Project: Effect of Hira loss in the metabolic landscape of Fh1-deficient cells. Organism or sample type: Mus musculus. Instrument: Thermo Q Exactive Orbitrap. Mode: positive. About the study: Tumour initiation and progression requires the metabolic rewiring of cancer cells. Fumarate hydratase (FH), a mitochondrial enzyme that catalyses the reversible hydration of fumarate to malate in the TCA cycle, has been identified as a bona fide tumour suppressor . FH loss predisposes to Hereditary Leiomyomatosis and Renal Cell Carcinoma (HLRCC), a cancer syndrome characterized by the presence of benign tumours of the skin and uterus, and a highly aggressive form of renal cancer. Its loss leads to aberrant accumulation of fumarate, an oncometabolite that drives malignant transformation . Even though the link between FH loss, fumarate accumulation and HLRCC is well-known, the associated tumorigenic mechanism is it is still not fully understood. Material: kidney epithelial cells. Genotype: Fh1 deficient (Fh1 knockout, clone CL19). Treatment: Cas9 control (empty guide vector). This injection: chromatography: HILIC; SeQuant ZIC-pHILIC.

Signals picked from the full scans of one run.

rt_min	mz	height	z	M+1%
21.63	95.060	4.6e6	-	-
21.67	124.087	3.0e6	-	-
21.85	144.982	6.0e6	-	-
21.85	79.021	2.6e6	-	-
21.87	124.087	3.3e6	-	-
22.11	79.021	2.4e6	-	-
22.16	101.071	7.7e6	-	-
22.16	104.071	4.3e6	-	-
22.44	166.097	5.0e6	-	-
22.52	104.071	4.4e6	-	-
22.66	79.021	2.5e6	-	-
23.27	104.071	4.1e6	-	-
23.29	112.087	5.3e6	-	-
23.41	143.081	4.7e6	-	-
23.58	104.071	5.7e6	-	-
23.58	95.060	4.8e6	-	-
23.58	79.021	2.7e6	-	-
23.88	104.071	4.6e6	-	-
23.90	79.021	2.5e6	-	-
24.25	146.165	2.6e6	-	-
24.27	104.071	4.9e6	-	-
24.57	146.165	2.6e6	-	-
24.59	104.071	5.1e6	-	-
24.64	143.081	5.5e6	-	-
24.68	90.091	2.5e6	1	5
24.70	104.071	7.6e6	-	-
24.70	95.060	5.9e6	-	-
24.70	79.021	2.9e6	-	-
